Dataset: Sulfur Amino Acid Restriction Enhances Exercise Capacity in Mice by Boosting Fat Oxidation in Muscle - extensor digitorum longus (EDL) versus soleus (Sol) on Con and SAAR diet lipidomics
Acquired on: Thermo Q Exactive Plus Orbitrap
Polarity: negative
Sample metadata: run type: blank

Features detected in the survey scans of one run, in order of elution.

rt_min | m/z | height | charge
17.38 | 383.317 | 3.1e4 | -
17.38 | 255.124 | 3.0e4 | -
17.40 | 734.946 | 3.7e4 | -
17.40 | 675.990 | 3.2e4 | -
17.40 | 439.379 | 3.0e4 | -
17.40 | 339.928 | 2.7e4 | -
17.43 | 416.022 | 3.3e4 | -
17.45 | 277.145 | 3.6e4 | -
17.45 | 243.087 | 3.5e4 | -
17.45 | 325.165 | 3.2e4 | -
17.45 | 307.157 | 3.1e4 | -
17.45 | 213.077 | 2.9e4 | -
17.47 | 257.176 | 3.5e4 | -
17.47 | 343.176 | 2.7e4 | -
17.50 | 623.610 | 5.3e4 | -
17.50 | 758.963 | 5.0e4 | -
17.50 | 283.114 | 3.6e4 | -
17.50 | 256.822 | 3.0e4 | -
17.50 | 336.899 | 2.8e4 | -
17.50 | 834.330 | 2.6e4 | -
17.52 | 783.698 | 4.5e4 | -
17.52 | 911.818 | 3.7e4 | -
17.54 | 311.150 | 4.2e4 | -
17.54 | 299.114 | 4.0e4 | -
17.54 | 716.300 | 3.8e4 | -
17.54 | 313.129 | 3.3e4 | -
17.54 | 269.103 | 3.1e4 | -
17.54 | 794.543 | 3.1e4 | -
17.54 | 855.620 | 3.0e4 | -
17.54 | 310.177 | 2.9e4 | -
17.54 | 312.299 | 2.8e4 | -
17.57 | 573.495 | 3.5e4 | -
17.59 | 298.247 | 3.8e4 | -
17.59 | 548.016 | 3.2e4 | -
17.61 | 217.108 | 3.3e4 | -
17.61 | 269.140 | 3.1e4 | -
17.64 | 255.087 | 3.9e4 | -
17.64 | 229.108 | 3.5e4 | -
17.64 | 999.770 | 3.3e4 | -
17.66 | 301.145 | 4.5e4 | -
17.66 | 359.171 | 4.0e4 | -
17.66 | 225.113 | 3.5e4 | -
17.66 | 285.008 | 3.4e4 | -
17.68 | 563.577 | 5.1e4 | -
17.68 | 234.158 | 3.6e4 | -
17.71 | 223.134 | 4.4e4 | -
17.71 | 387.202 | 4.4e4 | -
17.71 | 720.354 | 4.1e4 | -
17.71 | 667.599 | 4.0e4 | -
17.71 | 427.306 | 3.7e4 | -
17.71 | 297.135 | 3.3e4 | -
17.73 | 742.992 | 3.0e4 | -
17.75 | 730.648 | 4.9e4 | -
17.75 | 784.703 | 4.7e4 | -
17.75 | 211.098 | 4.4e4 | -
17.75 | 757.672 | 4.0e4 | -
17.75 | 978.798 | 2.9e4 | -
17.78 | 200.950 | 5.8e4 | -
17.78 | 759.957 | 3.5e4 | -
17.78 | 820.654 | 3.2e4 | -
17.78 | 481.426 | 2.8e4 | -
17.80 | 299.866 | 4.2e4 | -
17.80 | 663.969 | 4.0e4 | -
17.83 | 578.596 | 5.5e4 | -
17.83 | 752.675 | 5.5e4 | -
17.83 | 204.904 | 5.1e4 | -
17.83 | 229.108 | 4.2e4 | -
17.83 | 270.252 | 4.0e4 | -
17.83 | 283.155 | 3.6e4 | -
17.83 | 307.158 | 3.5e4 | -
17.83 | 992.815 | 3.2e4 | -
17.83 | 217.003 | 3.1e4 | -
17.85 | 255.104 | 5.7e4 | -
17.85 | 503.484 | 5.1e4 | -
17.85 | 297.869 | 4.5e4 | -
17.85 | 754.583 | 4.5e4 | -
17.85 | 503.229 | 3.7e4 | -
17.85 | 327.218 | 3.4e4 | -
17.85 | 330.919 | 3.4e4 | -
17.85 | 773.776 | 3.3e4 | -
17.85 | 327.254 | 3.2e4 | -
17.87 | 506.204 | 3.9e4 | -
17.87 | 347.171 | 3.8e4 | -
17.87 | 747.541 | 3.6e4 | -
17.90 | 411.348 | 4.5e4 | -
17.90 | 734.944 | 4.1e4 | -
17.90 | 383.317 | 3.9e4 | -
17.90 | 331.140 | 3.7e4 | -
17.90 | 503.250 | 3.6e4 | -
17.90 | 357.155 | 3.3e4 | -
17.90 | 331.176 | 3.0e4 | -
17.92 | 287.114 | 4.9e4 | -
17.92 | 758.646 | 4.6e4 | -
17.92 | 227.165 | 4.0e4 | -
17.92 | 313.129 | 3.2e4 | -
17.94 | 527.256 | 3.1e4 | -
17.97 | 227.129 | 5.0e4 | -
17.97 | 204.940 | 4.8e4 | -
17.97 | 363.252 | 4.2e4 | -
17.97 | 297.135 | 3.6e4 | -
17.99 | 646.954 | 4.6e4 | -
17.99 | 215.129 | 4.2e4 | -
17.99 | 427.306 | 4.1e4 | -
17.99 | 776.574 | 4.0e4 | -
17.99 | 381.231 | 3.9e4 | -
17.99 | 713.290 | 3.7e4 | -
17.99 | 567.297 | 3.7e4 | -
17.99 | 387.202 | 3.6e4 | -
17.99 | 316.880 | 3.3e4 | -
17.99 | 401.181 | 2.9e4 | -
18.01 | 215.005 | 4.2e4 | -
18.01 | 768.379 | 3.4e4 | -
18.04 | 774.674 | 4.9e4 | -
18.04 | 325.311 | 4.3e4 | -
18.04 | 766.694 | 4.0e4 | -
18.04 | 219.175 | 3.9e4 | -
18.04 | 213.113 | 3.3e4 | -
18.06 | 302.928 | 5.1e4 | -
18.06 | 283.414 | 4.7e4 | -
18.06 | 817.583 | 4.6e4 | -
18.06 | 341.161 | 4.4e4 | -
18.06 | 225.113 | 2.9e4 | -
18.08 | 310.177 | 4.5e4 | -
18.11 | 667.600 | 4.2e4 | -
18.11 | 814.601 | 4.1e4 | -
18.11 | 662.970 | 3.4e4 | -
18.13 | 873.865 | 5.3e4 | -
18.13 | 300.968 | 4.7e4 | -
18.13 | 803.632 | 4.4e4 | -
18.13 | 301.166 | 3.6e4 | -
18.15 | 389.182 | 5.0e4 | -
18.20 | 821.607 | 4.5e4 | -
18.20 | 552.341 | 3.0e4 | -
18.22 | 243.087 | 3.5e4 | -
18.22 | 441.251 | 3.1e4 | -
18.25 | 835.507 | 3.7e4 | -
18.27 | 758.680 | 4.9e4 | -
18.27 | 680.638 | 4.0e4 | -
18.29 | 605.624 | 5.5e4 | -
18.29 | 211.098 | 4.1e4 | -
18.29 | 719.344 | 3.3e4 | -
18.32 | 325.165 | 5.0e4 | -
18.32 | 758.939 | 4.8e4 | -
18.32 | 736.222 | 4.6e4 | -
18.32 | 223.134 | 4.4e4 | -
18.32 | 763.267 | 4.2e4 | -
18.32 | 343.176 | 3.9e4 | -
18.32 | 299.114 | 3.6e4 | -
18.34 | 780.708 | 4.9e4 | -
18.34 | 427.306 | 4.8e4 | -
18.34 | 736.212 | 4.3e4 | -
18.34 | 331.176 | 4.1e4 | -
18.34 | 259.155 | 3.7e4 | -
18.34 | 768.379 | 3.7e4 | -
18.36 | 277.145 | 4.5e4 | -
18.36 | 661.916 | 4.1e4 | -
18.36 | 277.217 | 4.1e4 | -
18.39 | 455.166 | 4.8e4 | -
18.39 | 213.186 | 4.7e4 | -
18.39 | 424.424 | 3.8e4 | -
18.41 | 327.145 | 4.5e4 | -
18.41 | 815.823 | 3.8e4 | -
18.41 | 665.966 | 3.8e4 | -
18.41 | 289.992 | 3.1e4 | -
18.43 | 766.614 | 4.9e4 | -
18.43 | 240.005 | 4.5e4 | -
18.43 | 381.231 | 4.3e4 | -
18.46 | 826.750 | 4.8e4 | -
18.48 | 379.156 | 5.4e4 | -
18.48 | 433.141 | 5.0e4 | -
18.48 | 803.654 | 4.1e4 | -
18.48 | 331.140 | 3.7e4 | -
18.48 | 972.878 | 3.6e4 | -
18.51 | 915.911 | 5.3e4 | -
18.51 | 269.140 | 4.5e4 | -
18.51 | 234.158 | 3.5e4 | -
18.53 | 275.169 | 4.5e4 | -
18.55 | 724.541 | 4.6e4 | -
18.58 | 307.158 | 4.6e4 | -
18.60 | 663.969 | 5.0e4 | -
18.60 | 744.272 | 4.8e4 | -
18.60 | 239.202 | 4.5e4 | -
18.60 | 301.166 | 3.5e4 | -
18.60 | 311.223 | 3.4e4 | -
18.62 | 325.311 | 5.6e4 | -
18.62 | 301.129 | 4.5e4 | -
18.62 | 270.252 | 4.3e4 | -
18.62 | 503.250 | 4.2e4 | -
18.62 | 761.918 | 4.0e4 | -
18.62 | 204.904 | 4.0e4 | -
18.65 | 277.181 | 4.6e4 | -
18.65 | 241.145 | 4.5e4 | -
18.65 | 383.317 | 4.0e4 | -
18.65 | 796.541 | 3.4e4 | -
18.67 | 469.283 | 4.2e4 | -
18.67 | 343.140 | 4.2e4 | -
18.67 | 836.772 | 4.0e4 | -
18.67 | 257.176 | 3.9e4 | -
18.67 | 211.098 | 3.8e4 | -
18.69 | 805.647 | 5.8e4 | -
